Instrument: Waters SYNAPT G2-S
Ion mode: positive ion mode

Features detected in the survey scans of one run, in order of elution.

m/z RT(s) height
429.087 210 5.7e2
445.116 211 6.3e2
355.069 214 7.1e2
122.060 214 4.6e2
149.023 214 7.4e2
519.134 215 5.1e2
171.149 215 7.6e2
122.059 215 5.1e2
177.127 216 1.1e3
179.107 216 8.5e2
504.105 217 5.0e2
503.105 217 5.5e2
219.173 217 8.0e2
503.102 217 5.1e2
170.096 218 5.4e2
445.117 218 5.0e2
179.064 218 5.1e2
355.068 219 5.1e2
429.087 221 4.9e2
79.054 222 4.5e2
355.068 223 4.7e2
429.086 224 5.2e2
503.107 225 6.2e2
161.096 226 1.1e3
163.075 227 5.0e2
122.059 227 5.8e2
163.075 228 5.2e2
503.105 229 5.3e2
355.068 229 4.5e2
122.059 231 4.8e2
279.092 231 5.4e2
250.118 231 1.0e3
179.106 232 7.9e2
170.095 233 6.4e2
161.097 234 5.9e2
503.105 234 5.0e2
171.149 236 7.5e2
170.095 236 5.4e2
149.023 238 7.3e2
355.068 238 5.1e2
105.034 240 4.8e2
149.024 240 7.0e2
170.096 240 5.7e2
445.118 242 5.0e2
170.097 242 5.5e2
503.107 242 7.3e2
219.176 244 7.4e2
281.050 244 5.7e2
279.091 244 4.9e2
170.096 247 5.8e2
503.103 247 4.5e2
122.060 249 4.5e2
355.067 249 4.5e2
281.050 251 5.4e2
171.148 252 8.0e2
279.090 252 4.5e2
503.105 252 7.2e2
429.086 252 5.7e2
170.095 253 5.0e2
149.023 254 8.7e2
161.095 254 8.4e2
179.106 255 8.5e2
171.148 255 6.1e2
219.173 255 8.8e2
504.107 255 5.9e2
133.065 255 4.5e2
171.149 257 5.2e2
163.074 257 6.1e2
281.050 258 5.0e2
122.060 259 5.1e2
279.092 259 4.8e2
429.086 260 5.4e2
161.095 261 7.8e2
133.064 261 4.5e2
219.176 262 6.0e2
503.105 263 5.0e2
161.096 264 8.8e2
171.149 265 9.2e2
281.050 266 4.6e2
163.074 267 4.7e2
170.096 268 5.1e2
219.173 268 7.4e2
170.096 269 5.6e2
161.096 269 1.0e3
355.067 269 4.6e2
105.033 269 4.5e2
279.089 270 4.5e2
149.022 270 6.4e2
503.105 270 5.4e2
122.060 271 4.6e2
281.051 271 4.4e2
503.104 272 5.2e2
355.066 274 6.2e2
133.064 274 4.6e2
171.148 276 5.8e2
170.096 276 4.8e2
122.060 278 5.6e2
105.033 278 4.5e2
445.117 278 5.4e2
179.106 280 5.3e2
171.148 281 8.1e2
170.095 282 5.1e2
279.091 283 5.4e2
281.050 284 4.7e2
170.096 285 4.9e2
219.173 286 7.1e2
503.103 290 6.3e2
519.135 290 4.8e2
503.110 291 4.9e2
161.095 291 9.3e2
149.023 292 8.0e2
133.065 292 4.5e2
355.068 293 5.5e2
122.059 293 5.3e2
170.095 295 6.5e2
250.117 295 1.1e3
219.174 296 8.6e2
279.092 296 5.4e2
179.106 297 9.4e2
281.048 297 6.3e2
170.096 301 7.2e2
122.059 301 5.1e2
171.148 301 6.4e2
219.170 301 6.4e2
429.082 302 4.9e2
171.147 303 9.5e2
177.125 305 9.4e2
122.059 305 6.5e2
279.090 305 5.1e2
161.094 305 8.4e2
281.046 306 6.0e2
355.065 307 5.2e2
503.104 311 4.5e2
122.059 313 6.2e2
149.022 313 7.4e2
503.104 314 4.7e2
161.095 315 8.2e2
163.073 315 4.5e2
159.115 315 4.5e2
171.147 316 6.6e2
281.047 318 5.1e2
503.100 318 6.3e2
355.065 318 5.2e2
355.066 320 4.6e2
171.148 321 7.6e2
219.172 321 1.0e3
281.048 321 5.0e2
149.022 322 8.3e2
503.106 322 4.5e2
170.094 323 6.6e2
161.095 323 8.1e2
219.173 326 6.0e2
177.126 328 9.0e2
281.049 328 6.0e2
161.096 328 9.3e2
503.105 330 5.7e2
174.129 331 5.9e2
279.092 331 7.1e2
504.104 332 4.6e2
170.096 333 5.6e2
177.127 333 1.1e3
279.091 334 8.4e2
122.060 335 5.1e2
281.050 336 6.6e2
235.169 336 4.6e2
170.096 336 5.7e2
355.067 338 5.5e2
171.148 338 9.2e2
503.105 338 6.1e2
355.067 344 5.0e2
119.085 344 5.2e2
171.148 344 8.1e2
149.023 345 9.2e2
170.096 345 4.7e2
503.103 345 5.5e2
178.130 345 4.5e2
161.096 346 9.7e2
171.149 347 8.2e2
219.173 348 7.1e2
279.091 351 7.0e2
503.102 353 4.5e2
171.148 354 7.5e2
279.094 354 4.6e2
355.068 356 5.0e2
279.092 358 7.3e2
281.049 358 6.7e2
170.096 360 5.6e2
219.173 360 7.5e2
122.059 361 5.3e2
179.106 363 9.0e2
177.126 364 9.8e2
355.071 364 4.7e2
149.023 364 8.0e2
171.148 364 6.6e2
279.092 369 8.8e2
503.102 370 4.7e2
170.097 370 6.0e2
219.174 370 5.4e2
281.049 371 5.8e2
503.103 371 5.5e2
170.097 378 5.4e2
503.103 379 6.6e2
149.023 380 7.4e2
503.104 384 5.3e2
161.096 384 9.4e2
219.174 384 8.2e2
170.096 385 7.2e2
133.064 385 4.9e2
503.106 386 5.6e2
105.033 387 5.0e2
519.135 387 4.5e2
170.096 388 5.8e2
219.175 389 4.6e2
279.091 389 6.9e2
163.075 389 4.8e2
281.050 392 6.8e2
171.149 394 8.2e2
122.060 395 4.5e2
219.174 395 8.7e2
179.063 395 4.5e2
163.076 396 5.1e2
355.070 401 4.7e2
105.034 404 4.7e2
179.106 405 9.9e2
250.116 406 6.2e2
281.050 406 5.3e2
503.110 406 5.0e2
171.147 408 4.8e2
219.173 408 9.9e2
161.096 410 9.2e2
149.023 410 6.5e2
177.127 410 1.2e3
122.060 410 6.1e2
503.106 412 5.7e2
149.023 413 7.7e2
171.149 413 7.5e2
355.069 415 4.9e2
170.097 415 6.8e2
429.088 416 5.2e2
281.049 417 5.1e2
279.092 417 8.4e2
503.105 418 4.7e2
281.051 421 6.0e2
170.096 423 5.2e2
429.086 423 4.8e2
250.121 426 8.2e2
122.060 427 4.9e2
171.149 430 6.6e2
503.107 431 5.2e2
355.069 431 4.9e2
355.071 433 5.1e2
503.106 434 4.7e2
171.149 434 7.7e2
163.075 434 4.6e2
279.092 435 9.5e2
177.128 438 8.1e2
105.034 439 5.7e2
170.096 440 6.5e2
163.075 441 5.2e2
122.060 442 4.9e2
149.024 443 8.1e2
281.049 443 5.7e2
279.091 444 9.1e2
219.174 444 8.1e2
279.089 450 5.1e2
177.127 451 1.2e3
235.167 452 4.5e2
503.106 452 5.4e2
170.096 455 5.4e2
281.050 455 5.4e2
355.068 455 5.1e2
105.034 456 4.5e2
159.115 456 4.5e2
179.107 456 9.8e2
117.070 456 4.5e2
170.096 457 5.8e2
171.149 460 8.0e2
105.033 462 4.5e2
355.068 463 4.5e2
171.149 464 7.5e2
149.023 464 8.8e2
163.077 465 4.7e2
250.118 466 1.1e3
149.023 468 7.9e2
355.069 468 4.5e2
429.087 469 5.8e2
161.096 470 1.0e3
122.060 472 5.0e2
177.127 473 9.9e2
171.149 476 8.1e2
161.096 476 8.9e2
177.127 477 9.4e2
105.035 479 4.9e2
219.175 480 6.9e2
250.121 480 6.7e2
281.050 480 6.0e2
171.149 485 9.4e2
219.175 485 8.9e2
281.051 485 6.8e2
159.116 489 5.5e2
149.023 489 7.8e2
219.174 490 6.3e2
281.050 491 6.3e2
170.096 491 8.1e2
503.109 492 5.2e2
177.128 494 1.0e3
355.069 495 5.5e2
179.106 496 9.0e2
503.110 501 4.9e2
170.096 503 6.0e2
149.023 505 7.2e2
105.033 505 5.3e2
503.101 506 4.5e2
149.023 507 7.4e2
122.062 507 6.0e2
281.050 509 4.8e2
503.108 509 4.4e2
161.097 510 9.5e2
119.086 513 4.6e2
174.127 513 4.5e2
170.097 513 5.7e2
177.127 514 1.3e3
281.050 514 6.0e2
219.174 516 9.6e2
149.024 517 8.2e2
170.096 517 6.1e2
105.034 517 4.7e2
159.117 518 5.7e2
235.170 519 4.6e2
220.178 521 4.6e2
171.150 522 9.9e2
105.034 522 5.0e2
503.105 522 4.6e2
161.096 524 9.5e2
122.060 524 7.7e2
170.097 524 7.5e2
281.051 524 5.4e2
281.053 528 4.6e2
122.060 537 4.7e2
122.060 539 4.6e2
171.149 541 9.2e2
219.174 542 6.4e2
250.118 544 9.8e2
281.053 545 5.4e2
503.106 549 4.9e2
105.035 550 4.8e2
179.107 550 1.0e3
161.096 551 8.9e2
219.174 553 6.9e2
119.086 554 4.9e2
105.034 554 5.8e2
122.060 562 4.8e2
159.117 563 4.9e2
250.119 563 8.9e2
122.060 564 4.9e2
177.127 564 1.2e3
281.051 565 5.2e2
149.024 566 8.1e2
503.106 568 4.6e2
105.034 568 6.4e2
281.051 569 6.1e2
122.061 569 7.1e2
205.160 571 4.5e2
170.096 571 6.4e2
281.051 572 5.0e2
179.063 572 4.7e2
122.060 575 5.6e2
105.034 575 5.5e2
219.175 576 7.0e2
503.107 576 4.8e2
279.096 577 7.8e2
122.060 578 5.4e2
281.051 579 6.2e2
179.107 581 9.8e2
177.129 581 7.7e2
170.096 582 7.3e2
503.108 584 4.5e2
281.052 587 5.5e2
219.174 589 6.2e2
503.110 589 4.6e2
122.061 589 4.5e2
119.086 590 6.3e2
171.149 590 8.3e2
170.097 590 5.7e2
119.088 592 4.6e2
503.108 593 5.3e2
177.128 595 1.0e3
122.061 595 4.5e2
281.052 596 6.8e2
161.096 596 8.1e2
250.120 597 9.2e2
122.061 599 6.4e2
105.033 599 4.8e2
170.097 599 7.7e2
119.086 600 4.6e2
187.127 602 4.8e2
149.024 603 7.7e2
429.084 603 4.7e2
281.051 608 5.4e2
122.061 611 4.6e2
